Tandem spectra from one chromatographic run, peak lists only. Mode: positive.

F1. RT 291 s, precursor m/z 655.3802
86.0974 26
212.1002 54
246.0902 50
325.1876 36
359.1747 100
440.2838 21
442.2640 98
444.2659 21
458.2407 21
472.2566 82
473.2608 23
509.2728 21
571.3275 56
622.3541 25

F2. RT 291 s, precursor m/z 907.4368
229.1600 8
347.1529 7
580.2650 11
682.3668 11
692.3395 7
703.3255 7
731.7244 8
769.8961 10
860.6312 9
903.3970 8
904.2006 7
904.4276 10
905.7539 9
907.4344 100

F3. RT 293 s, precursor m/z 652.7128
229.1521 100
243.1309 13
246.0906 13
325.1860 18
359.1754 57
360.1715 13
372.1556 39
440.2885 16
442.2642 54
443.2726 12
458.2424 13
472.2605 47
571.3260 43
622.3496 12

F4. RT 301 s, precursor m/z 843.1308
86.0955 100
120.0790 74
221.0747 65
245.1861 85
249.1291 76
417.7251 75
606.7649 70
724.3525 66
757.4008 87
772.4045 67
814.2609 92
839.9068 88
840.8328 86
841.4924 87

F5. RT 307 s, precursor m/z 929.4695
482.2729 24
663.8835 22
739.9021 21
742.7717 44
761.0542 23
773.2991 26
792.1531 25
819.0491 22
856.8003 24
859.1351 23
883.6929 28
917.2418 28
927.1288 25
927.9462 100

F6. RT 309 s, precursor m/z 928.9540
172.0058 8
373.1916 9
505.2567 9
509.2700 8
564.3110 14
816.4313 8
829.9790 9
834.1121 10
864.4091 9
906.5129 9
926.4719 9
926.9874 14
927.1297 8
928.9478 100

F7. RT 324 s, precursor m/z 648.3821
200.1355 7
229.1547 100
230.1577 10
287.1752 6
315.1670 6
342.2392 6
400.2578 7
428.2508 8
467.2588 6
470.2562 13
485.2730 10
570.3535 5
595.3352 8
598.3651 8

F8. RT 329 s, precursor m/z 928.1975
171.0774 10
253.1232 9
475.2069 9
816.4363 12
817.4379 13
843.8478 9
923.9880 25
924.4739 100
924.6857 10
924.9741 30
925.4838 19
925.9660 20
926.4844 14
928.2046 15

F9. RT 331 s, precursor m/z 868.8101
159.0920 44
203.0868 93
260.1105 52
268.0475 69
371.2076 46
373.1919 80
599.2405 47
704.3925 100
705.3911 86
804.0501 43
814.1118 47
850.9731 43
865.5677 66
866.1063 71

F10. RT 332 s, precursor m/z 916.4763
233.1458 37
253.1203 100
453.2342 94
777.9152 43
778.9207 54
859.9484 33
864.4753 52
868.9644 52
869.4584 53
870.4631 36
893.4355 39
911.8235 38
913.4784 52
914.8452 37

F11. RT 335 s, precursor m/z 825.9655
234.1247 16
262.1167 33
306.1466 36
390.1783 26
434.2423 86
547.3257 53
548.3315 32
646.3947 22
666.2881 19
695.4050 18
759.4744 28
767.4337 16
779.3748 22
825.9681 100

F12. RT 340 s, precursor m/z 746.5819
127.0873 7
184.0726 100
185.0755 16
246.0901 8
411.2431 7
569.9926 8
605.5533 88
606.5517 29
607.5597 7
699.1198 9
700.6381 7
706.1679 9
734.2799 10
739.3589 8

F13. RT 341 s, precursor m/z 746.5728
184.0721 100
202.0842 7
308.2958 7
604.5419 7
605.5486 83
606.5541 47
607.5583 13
610.1562 7
616.8561 9
653.1290 7
742.5950 9
743.1655 8
743.4178 17
744.1497 8

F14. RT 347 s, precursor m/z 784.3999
173.1278 10
184.0716 100
313.0699 9
339.2799 9
394.6771 10
407.1156 9
603.5312 56
605.5436 11
636.1520 9
743.3677 9
752.9929 9
777.1539 11
778.1719 11
781.9011 14

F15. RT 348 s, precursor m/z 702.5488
120.0853 5
184.0721 100
185.0745 10
203.1118 4
214.0468 5
215.1413 5
229.1518 5
279.2617 7
305.1539 5
337.2770 16
339.2886 29
340.3163 4
364.2610 9
572.2763 4

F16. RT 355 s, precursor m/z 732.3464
86.0951 20
104.0510 20
184.0735 48
337.2706 32
339.2864 100
340.2900 40
392.2877 46
425.2126 21
512.2523 20
589.5538 32
590.5509 21
604.2682 22
659.3144 57
661.3271 23

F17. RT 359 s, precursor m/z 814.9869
184.0718 100
208.0017 12
222.2109 5
274.0885 16
275.0927 6
292.1001 10
366.1392 18
627.5326 7
628.5366 5
629.5502 28
630.5974 7
631.5623 9
668.3395 5
812.5473 8

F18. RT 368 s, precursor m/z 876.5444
264.2664 41
265.2723 10
266.2825 6
282.2776 60
283.2842 16
300.2896 17
301.2889 4
437.1906 6
444.3290 51
445.3362 8
453.1658 3
462.3412 100
463.3433 29
464.3499 7

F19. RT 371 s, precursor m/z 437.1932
119.0003 7
119.0863 6
121.1047 8
129.0341 6
129.1063 7
171.1152 6
177.1321 6
184.0763 9
242.9944 7
253.1133 7
292.0858 7
297.1897 7
305.2021 7
437.1923 100

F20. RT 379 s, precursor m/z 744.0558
184.0731 92
185.0759 5
186.0824 5
243.1058 4
249.1545 4
277.1562 7
308.2934 7
339.2884 5
518.3039 6
603.5352 11
604.5368 6
605.5499 100
606.5514 39
607.5468 4

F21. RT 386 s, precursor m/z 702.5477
184.0728 100
185.0766 4
279.2675 3
337.2736 10
339.2888 11
340.2928 3

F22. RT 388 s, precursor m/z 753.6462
337.2711 33
339.2912 22
361.2719 100
362.2763 24
363.2872 54
389.3030 23
390.2772 39
392.2870 32
393.2925 24
437.1887 35
611.5396 43
612.5419 23
613.5644 26
750.5561 28

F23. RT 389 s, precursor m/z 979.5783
337.2709 39
338.2754 6
339.2880 17
340.2885 4
361.2714 100
362.2746 25
478.2934 19
479.2965 6
480.3076 11
482.3242 8
502.2921 40
503.2974 13
542.3153 5
965.9822 4

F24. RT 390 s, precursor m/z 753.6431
136.0751 35
337.2735 20
339.2895 34
361.2730 100
362.2731 36
363.2874 75
389.3042 36
390.2760 22
392.2892 32
437.1908 29
611.5440 42
612.5325 19
614.5650 20
615.5648 28

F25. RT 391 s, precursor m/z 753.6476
136.0779 19
283.1326 16
337.2765 36
339.2875 17
361.2735 100
362.2768 24
363.2868 49
389.3055 21
392.2925 17
609.5160 18
611.5333 36
612.5330 18
613.5599 38
614.5524 20

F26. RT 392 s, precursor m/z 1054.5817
217.1154 18
261.1238 12
337.2724 15
358.1721 100
359.1750 12
478.2933 11
524.7800 8
566.5551 12
630.6361 10
634.5517 9
851.0156 9
1015.5018 8
1035.4465 8
1054.5811 8

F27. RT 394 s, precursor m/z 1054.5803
217.1214 9
358.1703 100
359.1710 20
360.1547 8
411.2517 6
471.2498 16
472.2576 14
502.2842 6
520.3450 8
526.3010 7
725.5159 7
768.5945 8
795.6000 6
1054.5908 7

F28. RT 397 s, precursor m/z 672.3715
138.0560 46
162.0766 10
168.0679 27
184.0726 100
186.0743 7
204.0885 7
252.2642 8
264.2668 97
265.2732 15
282.2787 19
339.2914 29
369.1816 9
630.6279 6
631.6242 9

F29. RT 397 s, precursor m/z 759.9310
138.0504 11
168.0638 16
184.0722 100
185.0749 12
204.0831 13
264.2691 11
274.0922 28
337.2738 17
339.2890 26
366.1404 27
520.5098 11
577.5135 31
578.5208 11
615.5609 15

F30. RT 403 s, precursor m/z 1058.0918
318.2007 16
358.1702 100
359.1777 20
471.2623 13
686.2929 14
744.4785 15
833.9717 15
898.9896 16
955.5250 18
956.0402 43
999.5368 16
1040.0908 13
1041.6969 17
1058.0898 28

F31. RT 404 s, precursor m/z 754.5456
184.0728 17
282.2782 20
313.2766 17
337.2701 38
339.2906 26
361.2755 13
362.2777 11
363.2854 36
364.2939 13
382.2668 34
389.3038 16
495.3452 12
611.5317 9
754.5433 100

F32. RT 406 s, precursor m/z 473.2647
120.9690 3
195.0025 5
282.2773 4
308.9547 3
313.2724 19
335.2562 2
364.9884 2
415.2188 15
431.1804 2
433.2312 100
434.2439 4
449.1909 4
458.2654 3
467.2096 4

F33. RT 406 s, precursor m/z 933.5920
282.2784 8
313.2728 19
337.2718 15
339.2887 100
340.2895 25
433.2348 14
436.2782 11
454.2918 36
455.2936 10
476.2735 55
477.2762 18
478.2839 10
480.3083 36
481.3061 12

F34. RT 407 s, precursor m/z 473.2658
121.1025 7
138.0544 9
163.0165 7
198.1418 9
202.1039 8
211.0613 8
223.1549 8
313.2672 15
353.2723 9
387.2352 8
415.2134 7
433.2312 100
434.2399 10
436.7373 7

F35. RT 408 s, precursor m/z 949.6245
104.1069 4
184.0719 9
496.3386 100
497.3431 25
498.3427 3
518.3175 11
519.3320 3
520.3265 2

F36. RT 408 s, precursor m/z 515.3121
86.1018 3
104.1062 20
105.1099 4
146.9812 6
313.2669 3
459.2464 100
460.2480 8
478.3213 3
491.1774 2

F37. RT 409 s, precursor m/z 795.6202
104.1081 3
184.0722 76
185.0734 3
339.2885 8
478.3293 3
496.3369 100
497.3445 21
498.3416 6
518.3121 4
605.5423 7
606.5527 14
607.5480 8
608.5527 3
653.5491 4

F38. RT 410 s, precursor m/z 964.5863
339.2884 100
340.2903 37
341.2936 6
480.3056 29
481.3109 12
482.3110 3

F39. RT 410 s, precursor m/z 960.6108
339.2880 100
340.2912 21
341.2964 4
480.3064 33
481.3091 10
482.3139 2

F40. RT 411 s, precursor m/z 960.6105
88.1040 4
125.0968 3
184.0717 8
339.2860 100
339.3416 4
340.2930 14
432.1947 3
480.3085 29
481.2416 5
481.3075 10
485.2546 3
522.3505 7
544.3409 15
605.5384 3

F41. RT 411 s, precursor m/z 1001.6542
168.0650 5
184.0735 36
185.0712 5
283.1236 11
339.2924 7
340.2873 6
366.1423 4
480.3040 4
496.3329 5
518.3105 4
522.3528 100
523.3566 22
524.2675 5
544.3425 11

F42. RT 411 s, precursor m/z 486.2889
95.0870 10
98.9969 4
123.1182 4
135.1190 4
140.0663 4
155.0090 13
173.0175 8
177.1266 4
232.1030 4
239.2382 4
258.2226 4
313.2713 100
314.2740 19
315.2802 6

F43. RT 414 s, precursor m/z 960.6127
339.2881 39
340.2905 8
419.2513 5
462.2953 17
463.2999 8
480.3069 100
481.3101 27
482.3143 5
482.3578 10
483.3620 4

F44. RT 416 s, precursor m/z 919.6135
104.1059 7
216.0629 2
339.2875 21
340.2917 6
419.2529 3
438.2967 21
439.3009 7
462.2960 8
463.2975 3
480.3070 45
481.3115 14
482.3583 100
483.3625 28
484.3657 5

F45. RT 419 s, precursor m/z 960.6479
104.1071 4
184.0751 8
339.2935 3
438.2963 3
480.3442 31
481.3468 12
482.3615 15
483.3555 4
504.3405 5
522.3542 100
523.3550 41
524.3560 5
525.3616 3
544.3312 4

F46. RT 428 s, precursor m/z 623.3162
120.9677 8
137.0561 11
176.9926 9
265.0090 41
283.0170 43
341.3023 56
342.3000 11
357.0602 10
443.2555 48
444.2570 9
461.2555 8
538.2406 9
605.3046 8
623.3100 100

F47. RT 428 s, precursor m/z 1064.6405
216.0631 6
264.2692 4
311.3102 5
366.1402 9
446.3015 9
464.3128 100
465.3172 28
466.3260 20
467.3278 7
520.5106 12
530.3407 5
605.5579 7
768.5883 5
1047.6826 4

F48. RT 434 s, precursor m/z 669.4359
126.0555 14
138.0548 74
139.0575 16
168.0645 100
184.0715 14
186.0728 20
204.0896 65
223.0885 14
264.2648 50
265.2738 16
366.1395 52
612.6131 31
630.6211 85
632.6246 20

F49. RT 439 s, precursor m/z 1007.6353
101.0707 3
106.0486 2
184.0747 7
339.2886 8
341.3038 100
342.3093 30
401.1764 2
478.2873 3
480.3038 8
482.3233 44
483.3295 9
527.3125 4
548.2944 2
653.5466 2

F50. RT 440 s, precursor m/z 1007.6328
184.0688 10
292.1024 10
339.2853 32
340.2911 21
341.3028 100
342.3095 41
343.3027 15
480.3085 14
482.3219 51
483.3264 13
524.3798 11
526.3025 15
631.6267 12
731.2691 11

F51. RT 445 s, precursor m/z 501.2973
145.9949 2
194.9997 4
203.1783 3
341.3053 11
342.3018 2
361.2714 7
362.2775 2
363.2885 5
381.2954 6
443.2529 11
461.2633 100
462.2652 8
477.2253 4
495.2313 3

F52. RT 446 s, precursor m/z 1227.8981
184.0755 24
341.3034 11
464.3077 10
482.3236 100
483.3255 22
504.3066 19
524.3636 9
605.5472 40
606.5513 25
742.5681 13
746.6004 96
747.5987 55
748.6075 11
750.5394 15

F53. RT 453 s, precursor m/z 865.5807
95.0852 7
184.0747 35
264.2666 15
265.2720 10
283.0232 8
503.4953 8
520.5098 18
601.5133 26
602.5209 16
603.5305 45
604.5366 14
605.5493 100
606.5485 39
607.5524 13

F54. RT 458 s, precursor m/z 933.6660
294.3142 7
312.3265 6
313.3306 2
423.2829 2
425.2998 3
448.3167 10
449.3157 3
466.3277 100
467.3305 27
468.3405 19
469.3451 4

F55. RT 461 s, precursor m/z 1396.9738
466.3282 100
467.3318 30
468.3237 5
508.3869 4
509.3768 2
510.3901 4
511.3829 2
658.2368 2
747.6069 3
931.6482 23
932.6616 10
933.6351 6
933.6977 3

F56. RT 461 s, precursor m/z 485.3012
141.1015 3
176.9903 12
195.0017 4
210.9720 3
291.2803 3
295.3193 4
312.3310 4
341.3023 9
427.2551 5
427.2761 7
427.4391 3
445.2677 100
446.2717 3
479.2477 4

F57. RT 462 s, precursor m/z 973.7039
264.2677 49
265.2690 19
508.3750 100
509.3839 24
510.3904 92
511.3929 13
612.6044 16
613.6061 20
628.6012 19
629.6001 15
630.6168 83
631.6183 42
954.7151 16
956.7296 15

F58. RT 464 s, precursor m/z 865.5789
165.1643 8
183.1735 8
184.0731 39
264.2733 9
265.2522 13
341.3028 12
389.3062 10
466.3279 8
601.5250 11
602.5076 14
603.5312 90
604.5315 40
605.5486 100
606.5474 25

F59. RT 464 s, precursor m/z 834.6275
184.0739 100
185.0746 8
207.9969 3
361.2706 12
363.2819 4
389.3030 3
474.3718 4
575.5006 10
576.5010 3
577.5227 7
693.6326 4
696.6354 5
830.6952 4
831.7023 6

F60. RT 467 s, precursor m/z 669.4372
126.0582 17
138.0539 76
168.0653 31
169.0664 12
184.0742 12
204.0858 74
264.2689 35
366.1385 100
367.1424 22
612.6075 24
614.6164 16
630.6137 30
631.6138 21
632.6241 20

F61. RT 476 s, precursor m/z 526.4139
102.0934 9
104.1084 14
107.0863 7
123.1161 6
125.0025 6
155.0317 6
184.0708 12
255.2324 27
256.2412 9
283.2647 8
312.2896 100
313.2912 21
341.3059 17
524.4170 7

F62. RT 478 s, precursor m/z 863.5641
97.0668 7
184.0737 61
264.2661 19
265.2650 8
341.3083 7
361.2745 7
520.5016 18
543.8160 7
601.5177 42
602.5179 13
603.5298 91
604.5399 56
605.5460 100
606.5527 36

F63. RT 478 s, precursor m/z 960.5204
120.0806 19
237.1223 100
238.1232 11
555.2565 15
683.3127 14
704.2905 10
742.4075 9
782.3814 15
881.8129 9
889.9791 12
890.5009 9
930.4993 9
931.1726 10
960.5270 10

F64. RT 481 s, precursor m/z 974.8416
375.1273 17
628.6025 20
629.5939 20
630.6198 100
630.6723 17
631.6219 62
632.6166 18
648.6213 23
650.6411 19
954.7155 38
972.4972 18
972.7316 22
973.1821 18
974.8338 48

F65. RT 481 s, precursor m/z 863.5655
109.0986 10
184.0727 80
185.0777 11
263.2374 10
387.2860 11
390.3029 9
521.5144 10
601.5190 26
602.5250 24
603.5361 100
604.5381 44
605.5497 88
606.5526 19
746.6063 8

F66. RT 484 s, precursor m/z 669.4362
126.0555 9
138.0539 98
139.0576 12
168.0650 65
186.0780 42
204.0837 61
264.2672 100
265.2747 25
366.1392 37
367.1415 12
612.6080 24
630.6161 62
631.6153 27
632.6324 8

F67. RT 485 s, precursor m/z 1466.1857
184.0701 11
366.1245 18
718.5707 25
720.5875 100
721.5981 44
725.5229 11
742.5786 11
744.5872 24
746.5981 34
747.6052 13
762.6074 18
770.6003 20
1464.1398 14
1466.2050 29

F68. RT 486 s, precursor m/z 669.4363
138.0542 100
139.0548 15
168.0646 52
186.0736 37
204.0874 75
264.2674 92
265.2722 19
366.1390 47
367.1432 15
612.5894 19
612.6180 18
630.6174 75
631.6240 35
632.6202 11

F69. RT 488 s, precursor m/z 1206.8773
184.0726 30
264.1389 6
361.2598 7
528.1964 5
718.5891 9
719.5807 7
720.5939 100
721.5883 51
722.5916 8
742.5917 6
746.5873 9
754.5464 6
791.5818 5
794.6055 5

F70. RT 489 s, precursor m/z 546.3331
184.0755 16
248.2336 6
263.0478 13
301.1747 5
319.1096 60
320.1071 10
372.3591 8
375.1705 100
376.1707 34
377.1766 7
431.2378 14
432.2312 17
449.2335 5
487.2997 12

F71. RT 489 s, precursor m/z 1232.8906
184.0727 22
366.1394 4
605.5551 8
606.5665 3
658.2496 3
742.5654 13
743.5814 9
744.5873 25
745.5942 17
746.6030 100
747.6005 44
748.6165 7
768.5933 6
788.6135 6

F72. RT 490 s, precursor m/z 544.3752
133.0810 7
138.0585 7
219.0323 7
263.0471 15
319.1071 61
320.1081 10
340.3138 11
341.3239 20
372.3745 14
373.3586 8
375.1711 100
376.1709 9
390.3784 10
431.2297 24

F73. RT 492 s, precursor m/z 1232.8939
184.0723 34
361.2754 7
366.1508 8
367.1450 6
391.2805 5
520.5032 5
605.5645 7
720.5927 8
742.5732 20
744.5833 28
745.5928 15
746.6008 100
747.6089 42
788.6123 9

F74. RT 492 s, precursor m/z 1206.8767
184.0735 60
361.2649 8
364.2611 6
718.5804 19
720.5911 100
721.5913 42
722.6030 21
742.5604 10
762.5900 7
766.6055 6
772.6155 8
795.6102 6
810.5954 8
874.6746 8

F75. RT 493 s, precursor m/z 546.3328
113.0595 5
184.0770 5
203.1764 4
263.0445 8
264.2719 8
319.1077 43
320.1128 13
375.1708 100
376.1758 37
390.3797 5
431.2356 31
432.2326 10
488.2849 4
509.2792 5

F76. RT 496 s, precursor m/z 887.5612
184.0719 32
185.0798 9
264.2691 8
267.2627 12
283.0140 18
341.3041 30
342.3112 10
548.5355 20
625.5152 11
627.5320 100
628.5432 39
629.5450 75
630.5494 28
631.5626 13

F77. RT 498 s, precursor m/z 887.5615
184.0742 37
203.1790 7
264.2699 8
283.0170 27
339.2786 7
341.3045 39
342.3051 7
625.5109 10
627.5332 100
628.5341 32
629.5468 64
630.5524 22
631.5643 9
885.5619 8

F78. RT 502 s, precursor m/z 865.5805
184.0733 74
264.2617 15
265.2684 9
342.3164 14
520.5134 11
521.5186 11
601.5170 8
602.5181 12
603.5345 83
604.5465 35
605.5463 100
606.5468 33
607.5751 13
862.6716 10

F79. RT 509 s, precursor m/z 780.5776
146.9824 8
184.0728 100
185.0752 4
337.2728 4
361.2737 11
362.2765 3
387.2842 3
389.3045 13
392.2943 3
597.4835 7
598.4957 4
721.4736 7
722.4857 3
723.4938 3

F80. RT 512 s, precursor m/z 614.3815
126.0569 17
138.0556 94
168.0647 37
186.0753 36
204.0868 66
252.2668 24
264.2666 100
265.2705 18
366.1376 38
502.4996 24
503.4977 12
504.5146 16
520.5056 73
521.5096 26

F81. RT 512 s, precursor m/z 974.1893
237.1205 18
309.1302 9
628.5917 13
630.6175 100
631.6223 63
632.6151 11
648.6257 12
649.6292 12
650.6493 13
911.0019 12
953.7081 16
954.7290 42
955.7333 37
956.7347 10

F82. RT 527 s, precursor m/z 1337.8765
138.0518 5
168.0670 5
204.0875 4
366.1382 100
367.1403 10
590.4561 12
591.4608 3
605.5560 3
690.2460 4
746.6136 4
789.6223 4
794.6086 4
812.6768 3
1319.8679 4

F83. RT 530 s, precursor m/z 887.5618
184.0730 90
267.2690 12
283.0198 16
341.3023 28
605.5356 9
625.5217 10
627.5323 100
628.5382 27
629.5503 100
630.5530 12
884.5994 9
884.7503 16
885.5338 10
887.5546 13

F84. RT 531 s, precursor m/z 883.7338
124.9992 3
184.0729 100
185.0754 7
283.0180 3
603.5315 3
627.5287 11
879.7000 5
880.7100 13
881.7182 5
883.7326 5

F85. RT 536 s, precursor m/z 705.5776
124.9991 2
184.0730 100
185.0777 6
279.2695 3
308.2976 2
313.2725 3
337.2781 3
339.2883 24
340.2939 12
364.2603 4
365.2685 3
561.5229 2
563.5355 8
564.5336 4

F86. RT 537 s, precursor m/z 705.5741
184.0726 100
185.0782 6
279.2681 3
313.2695 3
337.2727 2
338.2740 3
339.2868 39
340.2917 12
341.2954 2
364.2592 6
365.2622 3
561.5239 4
563.5384 9
564.5449 5

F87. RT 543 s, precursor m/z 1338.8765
168.0661 17
184.0736 8
204.0842 12
366.1372 100
367.1396 23
528.1931 7
529.2063 5
631.6119 5
690.2501 5
756.5391 5
773.6171 5
792.6914 6
806.5605 5
852.6738 4

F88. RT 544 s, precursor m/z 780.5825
146.9814 9
184.0729 100
185.0759 3
337.2733 3
361.2720 7
389.3032 12
577.5181 3
597.4827 3
599.4986 6
639.5696 3
641.5848 2
721.4792 3
723.4938 8
724.4960 3

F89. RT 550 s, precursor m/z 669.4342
119.0860 5
138.0530 21
138.0865 6
144.0634 7
168.0627 14
184.0717 100
184.1085 8
186.0692 6
204.0913 10
223.1007 5
253.0714 6
264.2718 18
366.1365 5
367.1401 8

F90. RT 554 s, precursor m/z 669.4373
111.0293 5
138.0504 4
139.0560 5
144.0672 5
145.0486 6
168.0656 16
184.0739 100
207.0883 4
247.2483 5
264.2674 20
265.2647 6
366.1425 7
388.1683 6
612.6014 4

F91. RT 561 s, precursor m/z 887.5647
137.0547 7
184.0723 100
230.1554 7
269.2302 9
283.0118 11
341.3062 18
437.2227 6
627.5386 34
628.5392 13
628.5673 10
629.5444 27
631.5646 11
828.5399 7
887.5527 14

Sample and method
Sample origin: Homo sapiens
Mass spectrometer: maXis
Material: sputum
Method: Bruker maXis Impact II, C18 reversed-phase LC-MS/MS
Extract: ethyl acetate and methanol
Clinical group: cystic fibrosis
Project: Longitudinal CF Sputum Samples
